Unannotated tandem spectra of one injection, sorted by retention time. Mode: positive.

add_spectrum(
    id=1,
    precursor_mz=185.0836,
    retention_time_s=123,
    moz=np.array([134.8899]),
    I=np.array([100])
)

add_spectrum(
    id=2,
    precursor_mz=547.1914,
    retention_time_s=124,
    moz=np.array([202.1257,231.1071,233.0362,233.0786,234.0843,305.1370,323.0859,336.9744,337.0277,337.0950,338.0877,339.1198,342.0664,366.0696,371.0951,384.1864,387.1532,389.0134]),
    I=np.array([3,5,7,17,6,5,4,7,7,100,21,7,3,3,3,5,4,3])
)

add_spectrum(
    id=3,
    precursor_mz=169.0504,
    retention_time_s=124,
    moz=np.array([109.0214,141.0468,154.0212]),
    I=np.array([41,100,43])
)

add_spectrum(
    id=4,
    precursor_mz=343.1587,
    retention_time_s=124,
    moz=np.array([104.9996,105.0317,163.0144,163.0374,163.0756,164.0801]),
    I=np.array([15,28,13,27,100,22])
)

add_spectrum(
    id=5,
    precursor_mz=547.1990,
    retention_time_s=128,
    moz=np.array([149.0642,183.0359,185.0840,218.1443,232.9944,233.0842,249.0712,255.0988,273.1055,301.1133,315.0372,336.9737,337.1059,338.0019,338.0877,339.0927,373.1005,427.2686]),
    I=np.array([6,5,5,5,4,12,4,3,3,3,4,4,100,4,11,4,6,3])
)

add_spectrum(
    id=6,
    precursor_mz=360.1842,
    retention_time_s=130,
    moz=np.array([105.0351,163.0776,181.0457,198.0831,217.0927,307.1541,332.7957,333.1266,341.2046,344.0651]),
    I=np.array([9,100,27,12,12,8,4,12,14,10])
)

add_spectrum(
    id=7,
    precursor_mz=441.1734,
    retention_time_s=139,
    moz=np.array([179.0284,201.0288,215.1218,225.1078,233.0808,240.1402,256.1186,283.0625,283.1688,313.2486,439.1472,439.1995]),
    I=np.array([39,43,37,35,100,34,24,26,22,11,17,13])
)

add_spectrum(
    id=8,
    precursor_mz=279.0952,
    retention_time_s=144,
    moz=np.array([135.1219,155.9767,167.0863,186.0891,204.0457,238.9980,243.1566]),
    I=np.array([43,51,31,19,100,51,53])
)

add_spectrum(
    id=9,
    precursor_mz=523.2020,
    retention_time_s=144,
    moz=np.array([145.0244,209.0697,223.0986,247.0821,265.0983,281.1245,289.0774,324.1277,336.9906,337.1041,338.0636,338.1060,339.0960,339.1544,344.6729,365.1335,389.0460,403.9444]),
    I=np.array([4,8,4,6,9,6,5,6,8,100,11,26,5,6,7,8,8,6])
)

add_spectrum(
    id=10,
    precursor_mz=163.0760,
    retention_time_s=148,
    moz=np.array([105.0283,163.0781]),
    I=np.array([50,100])
)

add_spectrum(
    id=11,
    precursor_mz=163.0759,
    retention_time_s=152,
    moz=np.array([97.6577,97.7396,103.2990,105.0330,139.9826,163.0784]),
    I=np.array([8,8,8,33,30,100])
)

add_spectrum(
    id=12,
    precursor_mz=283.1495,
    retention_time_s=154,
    moz=np.array([97.1034,105.0396,113.0591,144.1146,163.0775,181.1381,181.1548,191.0648,225.1155,229.1159,247.2609,249.0968,261.8118,263.2237,265.1478,265.2023,278.8782,281.1365]),
    I=np.array([55,31,54,40,30,43,35,56,28,27,66,31,26,43,100,63,32,26])
)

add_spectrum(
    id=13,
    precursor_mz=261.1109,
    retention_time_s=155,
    moz=np.array([181.1224,184.9468,189.0761,207.1362,207.9850,223.1017,242.1681]),
    I=np.array([57,26,28,45,35,100,97])
)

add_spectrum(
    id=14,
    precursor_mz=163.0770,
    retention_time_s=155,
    moz=np.array([105.0074,105.0328,163.0806]),
    I=np.array([17,58,100])
)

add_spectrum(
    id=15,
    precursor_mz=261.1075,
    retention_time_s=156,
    moz=np.array([109.0290,130.0125,177.0204,196.0798,208.0996,209.1545,209.1741,237.0730,243.1235,261.1057]),
    I=np.array([14,5,19,5,13,12,11,15,16,100])
)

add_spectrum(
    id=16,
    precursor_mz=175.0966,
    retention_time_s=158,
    moz=np.array([111.0818,129.0901,131.0586,157.0170,157.0863,175.1001]),
    I=np.array([18,19,10,10,24,100])
)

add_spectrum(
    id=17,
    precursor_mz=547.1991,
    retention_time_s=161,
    moz=np.array([191.0957,202.0652,235.0895,249.0457,249.1086,291.0998,304.0821,336.9846,337.0408,337.1024,338.0936,339.1013,365.1388,388.1176,442.1483,466.1165,482.2662,545.1866]),
    I=np.array([5,5,5,4,5,5,5,4,8,100,14,6,14,5,5,5,6,4])
)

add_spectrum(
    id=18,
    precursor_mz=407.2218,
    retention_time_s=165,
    moz=np.array([126.9864,206.0601,209.1431,221.0915,229.1088,254.0776,279.1656,301.1160,317.1138,337.0989,339.2089,342.1500,345.1199,365.2026,385.1599,401.0844,407.2267]),
    I=np.array([6,15,11,7,11,12,6,15,13,9,13,15,14,17,6,17,100])
)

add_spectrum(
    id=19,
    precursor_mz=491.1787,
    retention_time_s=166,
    moz=np.array([103.0378,163.0607,169.0878,181.0348,181.0558,185.0845,197.0430,247.0665,251.0926,251.1152,267.1464,275.0920,281.1392,293.0874,295.1366,311.0927,337.1183,461.0907]),
    I=np.array([29,43,24,24,26,99,28,26,27,23,22,35,100,46,24,22,30,21])
)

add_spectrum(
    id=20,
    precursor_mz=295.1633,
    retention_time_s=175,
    moz=np.array([85.0495,98.0241,107.0509,133.0711,133.0850,153.0982,157.0881,161.0268,163.0598,167.1057,207.1226,227.1662,233.0895,237.2002,249.1524,285.0642,293.1230,295.1615]),
    I=np.array([24,30,24,27,22,35,20,30,22,27,35,23,35,22,20,35,23,100])
)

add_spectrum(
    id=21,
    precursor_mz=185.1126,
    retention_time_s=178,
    moz=np.array([115.7779,164.5711,181.1204,185.1160]),
    I=np.array([4,22,18,100])
)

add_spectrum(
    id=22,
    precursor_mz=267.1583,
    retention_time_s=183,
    moz=np.array([117.0570,125.0566,129.0534,157.0392,159.0839,174.0617,176.0472,177.0832,189.1254,191.0412,206.0805,209.1185,212.9772,218.0815,229.1258,249.1413,251.1386,267.1556]),
    I=np.array([11,7,7,9,8,7,8,7,7,10,9,20,9,8,10,12,11,100])
)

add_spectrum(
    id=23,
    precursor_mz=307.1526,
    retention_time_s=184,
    moz=np.array([145.0471,147.0670,169.0859,175.0623,187.9376,217.1474,242.0335,270.1706,273.1786,289.1023,289.1388,298.0425,305.0847,305.1290,307.1503]),
    I=np.array([9,8,6,8,3,4,5,11,7,15,10,3,16,8,100])
)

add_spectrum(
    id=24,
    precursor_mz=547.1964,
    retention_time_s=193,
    moz=np.array([99.0222,109.0633,167.0567,193.1147,222.0526,223.0634,233.0787,234.0875,235.0499,277.0982,337.0265,337.1038,337.1805,338.1063,339.1046,365.1203,430.6798,498.3580]),
    I=np.array([2,3,3,4,3,2,14,4,3,2,6,100,3,31,3,2,4,2])
)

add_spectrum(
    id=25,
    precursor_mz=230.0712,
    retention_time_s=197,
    moz=np.array([105.0088,105.0349,106.0404,149.0639,150.0435,150.0627,151.0678,160.9925,163.0291,179.0036,181.0425,197.0093,211.1004,212.1033,213.1091,215.0230,225.0636,230.0691]),
    I=np.array([13,100,10,12,8,34,10,32,12,14,22,21,14,22,12,42,9,50])
)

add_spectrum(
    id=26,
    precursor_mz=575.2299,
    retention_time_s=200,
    moz=np.array([109.0498,233.0790,241.1524,247.1278,261.1115,263.1642,289.1165,311.0616,337.0994,338.1103,362.8095,365.1354,366.0887,366.1443,367.1470,411.0631,453.1665,563.1617]),
    I=np.array([3,15,3,3,8,3,3,3,21,7,3,100,3,19,4,3,4,3])
)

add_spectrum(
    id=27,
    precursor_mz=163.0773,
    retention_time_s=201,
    moz=np.array([93.0705,98.1054,105.0339,105.9636,163.0776]),
    I=np.array([16,17,25,4,100])
)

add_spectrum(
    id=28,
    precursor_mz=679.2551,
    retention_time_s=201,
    moz=np.array([121.0997,172.0809,235.0929,261.1403,283.1625,285.1259,337.1039,338.1205,364.9498,365.1389,365.1927,366.0989,366.1448,367.1471,367.2179,395.2361,603.3624,676.3973]),
    I=np.array([2,3,2,4,3,4,59,6,2,100,8,2,25,3,3,3,3,2])
)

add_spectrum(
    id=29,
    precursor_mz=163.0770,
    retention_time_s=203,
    moz=np.array([105.0199,105.0353,131.0538,161.0739,163.0758]),
    I=np.array([13,52,14,13,100])
)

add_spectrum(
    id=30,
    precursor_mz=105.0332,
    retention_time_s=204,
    moz=np.array([104.0701,104.9991,105.0353]),
    I=np.array([10,8,100])
)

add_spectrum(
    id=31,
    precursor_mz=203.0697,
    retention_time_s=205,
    moz=np.array([105.0343,157.0925,173.1069,178.9786,184.0921,187.0903,203.0716]),
    I=np.array([19,30,8,24,24,14,100])
)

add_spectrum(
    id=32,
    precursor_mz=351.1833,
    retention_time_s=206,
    moz=np.array([124.0486,155.1099,161.0988,179.1084,191.0512,234.0647,235.0957,255.0596,278.1021,293.0905,293.1391,333.2017,334.2046,347.1408,349.1061,349.1738,349.2198,351.1782]),
    I=np.array([19,15,16,13,17,17,76,11,13,12,15,11,18,25,12,22,13,100])
)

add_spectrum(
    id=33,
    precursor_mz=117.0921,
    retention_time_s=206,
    moz=np.array([87.0480,117.0904]),
    I=np.array([10,100])
)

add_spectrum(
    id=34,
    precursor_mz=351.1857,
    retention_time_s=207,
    moz=np.array([101.0606,121.1030,139.0376,162.1108,179.0014,183.0840,197.0133,227.0189,229.0956,233.0789,235.0959,249.1564,269.1418,306.0911,323.0952,333.2160,349.1942,351.1825]),
    I=np.array([11,16,11,12,11,11,15,12,15,13,61,15,15,12,14,13,33,100])
)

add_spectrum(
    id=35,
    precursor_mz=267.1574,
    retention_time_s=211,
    moz=np.array([95.0259,95.0846,109.1062,149.0531,149.1026,161.1331,167.0492,175.1167,183.0961,193.1044,248.1258,267.1544]),
    I=np.array([15,12,16,14,11,3,9,14,39,5,6,100])
)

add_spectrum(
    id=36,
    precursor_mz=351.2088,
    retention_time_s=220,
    moz=np.array([99.0436,108.0930,160.9994,179.0832,202.1649,209.1179,211.1341,218.1173,219.0879,220.0917,233.0817,237.1278,285.1725,287.1358,335.2416,349.1646,349.1933,351.2073]),
    I=np.array([14,16,16,17,14,20,13,17,16,13,19,21,13,17,13,62,47,100])
)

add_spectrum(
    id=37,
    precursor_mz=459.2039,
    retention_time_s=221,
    moz=np.array([177.0617,177.1112,181.0733,223.0434,233.0802,234.0213,234.0383,234.0823,235.0829,237.0689,245.1008,247.0871,249.0635,249.1125,261.1211,322.1773,355.2066,441.2972]),
    I=np.array([18,37,13,13,92,15,12,30,12,13,15,14,15,100,14,15,12,13])
)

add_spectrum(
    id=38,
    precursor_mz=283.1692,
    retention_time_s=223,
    moz=np.array([95.0291,105.0388,107.0502,147.1181,163.0785,175.1522,178.1656,178.9945,189.1252,209.1801,211.0847,213.1670,247.1247,247.2252,259.0415,261.0539,266.1719,267.0367]),
    I=np.array([12,16,100,19,12,16,12,12,12,13,18,11,12,13,16,10,15,13])
)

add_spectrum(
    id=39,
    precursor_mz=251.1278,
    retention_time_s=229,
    moz=np.array([107.0778,179.1001,211.0571,214.9934,217.0817,220.9718,233.1550,235.1459,235.1621]),
    I=np.array([100,60,50,83,80,60,97,80,67])
)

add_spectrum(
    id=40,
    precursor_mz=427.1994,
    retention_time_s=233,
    moz=np.array([163.1168,185.1143,191.1347,202.0925,243.0867,247.0900,259.1637,261.1028,262.0411,272.1577,281.1397,307.1327,393.2419,409.2368,425.1860,425.2302,425.2621,427.1977]),
    I=np.array([10,11,6,9,6,7,8,6,7,7,8,7,8,13,18,8,16,100])
)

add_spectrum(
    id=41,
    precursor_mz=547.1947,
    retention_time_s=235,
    moz=np.array([95.0485,150.0576,206.9012,233.0778,245.1208,253.0574,261.1179,262.1950,306.1419,337.0366,337.1054,337.1849,338.1082,339.0899,339.1128,343.9226,355.0491,512.3091]),
    I=np.array([3,2,2,13,3,2,2,2,2,6,100,2,23,2,4,2,2,4])
)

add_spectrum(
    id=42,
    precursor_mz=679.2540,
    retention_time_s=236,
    moz=np.array([95.0549,107.0781,175.1160,177.0825,221.1301,283.1340,335.1826,337.0126,337.0548,337.1067,338.1006,339.1105,365.0637,365.1359,365.1895,366.0894,366.1397,367.1496]),
    I=np.array([3,3,4,3,3,3,4,4,5,51,10,5,7,100,3,5,26,10])
)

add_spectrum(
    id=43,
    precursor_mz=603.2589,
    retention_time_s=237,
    moz=np.array([119.0763,229.0728,261.1101,262.1132,269.1144,337.1140,364.9932,365.0173,365.1358,365.1931,366.1363,367.1359,367.1972,368.1214,407.0725,441.6952,561.3206,600.3558]),
    I=np.array([2,3,14,3,3,6,3,3,100,3,20,3,3,2,3,2,3,3])
)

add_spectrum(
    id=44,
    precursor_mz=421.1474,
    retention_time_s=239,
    moz=np.array([171.0971,197.0471,211.0750,229.1422,248.0788,248.1602,263.1327,285.1336,293.1912,313.1844,351.2427,367.1634,376.2233,385.2424,389.1113,419.2035,419.2463,421.1442]),
    I=np.array([4,5,4,11,4,4,5,5,4,5,8,5,4,5,5,9,5,100])
)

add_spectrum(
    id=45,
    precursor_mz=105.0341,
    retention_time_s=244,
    moz=np.array([95.9584,105.0319]),
    I=np.array([3,100])
)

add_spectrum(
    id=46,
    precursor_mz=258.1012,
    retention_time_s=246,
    moz=np.array([105.0335,106.0380,107.0812,117.0921,160.9920,161.9868,163.0731,164.0800,168.0605,178.9995,197.0064,215.0199,216.0029,217.0285,239.1348,240.0880,240.1306,241.1403]),
    I=np.array([33,22,14,17,50,16,86,49,25,48,54,100,16,16,24,16,34,15])
)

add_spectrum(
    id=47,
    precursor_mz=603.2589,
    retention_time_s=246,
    moz=np.array([261.1092,262.1142,363.1802,365.1343,365.2048,366.1394]),
    I=np.array([26,4,2,100,4,26])
)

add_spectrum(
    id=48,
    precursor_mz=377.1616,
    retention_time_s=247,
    moz=np.array([105.0363,160.9942,175.0070,179.0039,179.9982,191.0672,197.0125,215.0305,220.0221,237.0512,258.1022,259.1039,260.1068,277.0771,295.0408,295.0786,296.0616,313.0900]),
    I=np.array([8,11,4,13,4,7,17,11,5,4,100,5,4,10,6,22,4,11])
)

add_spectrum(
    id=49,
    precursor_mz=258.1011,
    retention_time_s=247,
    moz=np.array([105.0335,117.0893,118.0956,157.0312,160.9957,163.0777,164.0544,164.0780,179.0031,189.0513,191.0557,197.0139,209.0565,215.0240,216.0195,239.1262,240.1287,241.1220]),
    I=np.array([30,16,23,14,25,90,43,100,40,16,16,65,13,88,21,18,98,18])
)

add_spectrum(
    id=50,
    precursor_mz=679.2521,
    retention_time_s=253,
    moz=np.array([195.1070,285.0985,289.0789,337.1042,338.1091,353.2257,365.0264,365.1362,365.1949,366.1405,367.1301]),
    I=np.array([4,2,2,56,14,5,3,100,4,28,4])
)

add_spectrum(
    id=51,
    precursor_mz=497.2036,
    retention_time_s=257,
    moz=np.array([111.1220,137.0444,143.1126,157.0860,201.0863,259.0940,260.0994,261.0475,261.1078,262.1127,263.1283,267.1815,325.2194,437.1604,438.1855,463.1939,494.2820,497.2008]),
    I=np.array([3,4,4,3,3,100,13,5,89,9,4,3,3,3,5,4,3,29])
)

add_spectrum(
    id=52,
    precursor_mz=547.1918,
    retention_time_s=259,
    moz=np.array([149.0907,156.0753,165.0963,233.0795,234.0943,261.1055,295.1060,337.0105,337.1012,338.0545,338.1103,339.1080,365.1371,489.1449,513.3113,515.3045,530.2526,545.2734]),
    I=np.array([3,4,3,15,5,3,3,3,100,5,26,8,4,3,3,3,3,7])
)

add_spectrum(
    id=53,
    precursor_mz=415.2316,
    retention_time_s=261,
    moz=np.array([93.0544,93.0731,97.0975,125.0960,143.1161,163.1088,171.1078,189.1143,227.1235,236.1254,286.9920,296.0208,313.2050,324.1640,325.1589,359.2496,397.1926,406.3073]),
    I=np.array([13,14,14,13,17,18,18,100,52,14,15,16,16,16,16,13,13,20])
)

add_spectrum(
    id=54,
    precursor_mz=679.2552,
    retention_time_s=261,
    moz=np.array([337.1033,338.1093,339.0999,365.1359,366.1399,367.1342,413.2230,471.1892]),
    I=np.array([60,10,3,100,24,4,2,3])
)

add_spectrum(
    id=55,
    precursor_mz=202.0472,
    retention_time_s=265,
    moz=np.array([87.0301,149.0978,171.1053,182.0353,184.0290,199.0656,200.2429,202.0504]),
    I=np.array([3,15,8,9,10,13,3,100])
)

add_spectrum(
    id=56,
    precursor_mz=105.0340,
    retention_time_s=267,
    moz=np.array([104.1075,105.0335]),
    I=np.array([17,100])
)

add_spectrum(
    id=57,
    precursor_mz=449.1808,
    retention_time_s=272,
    moz=np.array([95.0534,162.0947,209.1446,229.0732,237.1368,239.0540,253.7199,261.1177,262.0952,303.0985,333.0516,333.1638,349.2090,355.2578,388.1592,391.2144,447.2306,447.3275]),
    I=np.array([100,59,70,91,67,63,76,52,61,52,54,88,51,56,58,51,53,56])
)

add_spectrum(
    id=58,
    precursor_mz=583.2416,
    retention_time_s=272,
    moz=np.array([159.0829,168.0859,169.0697,228.1227,267.1504,283.1334,337.1073,338.0957,343.1556,403.1748,463.2038,523.0873,523.2181,524.2166,572.5620,581.3130,581.3454,583.2407]),
    I=np.array([6,5,5,5,16,6,9,5,11,12,17,7,13,7,5,6,5,100])
)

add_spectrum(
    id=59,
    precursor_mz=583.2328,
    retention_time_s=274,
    moz=np.array([123.0711,153.0841,171.0999,191.0384,201.1254,222.1387,315.1425,337.1044,347.1761,370.1770,403.1667,416.2549,419.0516,421.1901,463.1931,523.2065,581.3230,583.2311]),
    I=np.array([9,9,8,10,15,8,9,25,9,8,15,9,8,9,23,15,18,100])
)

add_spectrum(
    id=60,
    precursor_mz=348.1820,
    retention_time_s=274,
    moz=np.array([97.1014,105.0350,113.1021,139.1142,155.1120,209.1213,238.1501,261.1471,263.0372,263.0569,263.1921,281.1516,287.1242,313.1658,314.0936,330.1675,346.1625,348.1821]),
    I=np.array([45,100,79,72,69,58,44,76,47,58,51,56,82,45,65,51,73,63])
)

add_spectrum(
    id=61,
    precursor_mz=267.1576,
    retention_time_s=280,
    moz=np.array([95.0868,99.0439,123.0872,139.0805,139.1181,181.0656,221.0216,221.2197,224.1192,233.1729,251.1889,265.0964]),
    I=np.array([100,61,75,72,62,66,66,22,64,41,53,67])
)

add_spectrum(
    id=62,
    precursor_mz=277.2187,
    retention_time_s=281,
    moz=np.array([81.9868,84.0788,107.0789,119.0866,121.1032,148.1153,164.1235,215.0242,215.1670,221.1283,233.1400,241.1962,247.0923,259.2022,262.1494,274.2233,275.2771,277.2153]),
    I=np.array([16,29,19,16,21,29,22,9,9,23,24,15,25,32,21,14,14,100])
)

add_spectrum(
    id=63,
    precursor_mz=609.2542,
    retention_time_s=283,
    moz=np.array([183.1078,207.1021,227.1460,245.1384,261.1124,267.1543,269.1518,278.1317,337.0994,354.1090,365.0899,369.1315,385.1846,489.2027,549.2355,550.2281,591.2743,607.2771]),
    I=np.array([41,52,87,57,74,42,44,43,100,43,44,62,40,62,72,61,43,44])
)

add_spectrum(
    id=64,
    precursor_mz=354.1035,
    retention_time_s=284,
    moz=np.array([81.0312,93.0698,105.0347,167.1061,199.1091,233.0564,261.1946,271.0944,285.0886,295.2039,313.3056,319.2362,333.1771,336.2242,337.1940,352.1851,352.2192,352.2429]),
    I=np.array([62,51,47,62,64,48,54,52,45,61,42,52,45,47,37,100,64,57])
)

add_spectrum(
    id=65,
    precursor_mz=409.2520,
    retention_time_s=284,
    moz=np.array([95.0828,162.0924,172.9478,199.1468,209.1227,211.1380,225.0953,245.1288,247.1195,262.1199,264.1573,287.1974,293.1277,333.2076,343.2022,371.0223,407.1752,407.2354]),
    I=np.array([36,28,25,28,24,33,33,25,27,25,25,27,27,42,38,25,31,100])
)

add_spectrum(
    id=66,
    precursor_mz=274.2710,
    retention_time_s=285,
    moz=np.array([85.0353,104.0359,149.0524,211.1675,217.0868,228.0983,230.2489,235.0929,256.2646,272.1154,274.2707]),
    I=np.array([18,21,13,10,12,14,14,14,20,5,100])
)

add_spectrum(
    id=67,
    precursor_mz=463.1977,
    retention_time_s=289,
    moz=np.array([157.0727,170.1141,189.1189,189.1630,215.1212,227.1321,231.1162,233.0728,243.0835,253.1442,255.1638,271.1353,303.1856,312.1351,347.1107,374.3232,390.2326,463.1923]),
    I=np.array([3,3,7,4,3,5,4,5,8,4,6,3,4,4,11,4,4,100])
)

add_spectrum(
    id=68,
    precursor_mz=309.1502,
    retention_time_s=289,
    moz=np.array([97.1020,109.0797,125.0967,131.0880,153.0959,160.0562,193.1596,205.0919,227.0741,229.0778,235.0756,236.1780,263.1709,263.2009,271.1764,275.1922,291.1331,309.1465]),
    I=np.array([21,15,19,21,14,16,16,16,17,27,17,18,16,21,15,14,14,100])
)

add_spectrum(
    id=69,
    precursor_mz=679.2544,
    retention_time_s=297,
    moz=np.array([335.0954,337.0369,337.1049,337.2244,338.1028,351.2299,365.0501,365.1369,366.1407,367.1353]),
    I=np.array([3,4,46,2,12,3,4,100,29,3])
)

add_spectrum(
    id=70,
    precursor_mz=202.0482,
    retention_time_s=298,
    moz=np.array([95.0822,132.9421,147.9588,155.1070,174.0555,202.0501]),
    I=np.array([20,3,13,14,9,100])
)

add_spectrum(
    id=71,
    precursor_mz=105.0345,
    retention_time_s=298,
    moz=np.array([104.0634,105.0338]),
    I=np.array([11,100])
)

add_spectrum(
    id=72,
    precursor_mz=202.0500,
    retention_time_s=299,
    moz=np.array([116.9627,173.0854,202.0514]),
    I=np.array([16,14,100])
)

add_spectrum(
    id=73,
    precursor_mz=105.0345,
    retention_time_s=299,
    moz=np.array([99.1731,105.0374]),
    I=np.array([21,100])
)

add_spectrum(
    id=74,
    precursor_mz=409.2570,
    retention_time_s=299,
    moz=np.array([97.0418,99.0805,115.0710,125.0497,181.0609,194.0253,195.0691,255.1420,255.2166,277.1344,339.2126,371.2169,385.1761,386.1841,389.2097,393.2244,407.2205,409.2579]),
    I=np.array([8,11,7,7,9,7,8,7,7,7,10,10,8,8,7,15,12,100])
)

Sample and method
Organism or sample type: Homo sapiens
Instrument: maXis
Preparation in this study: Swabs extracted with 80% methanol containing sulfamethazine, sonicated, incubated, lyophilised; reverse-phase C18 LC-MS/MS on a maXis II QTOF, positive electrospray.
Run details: method: reverse phase C18, positive ESI, maXis II; extract: 80% methanol; material: skin swab; clinical group: deceased; treatment: decomposition of donor body outdoors
Project: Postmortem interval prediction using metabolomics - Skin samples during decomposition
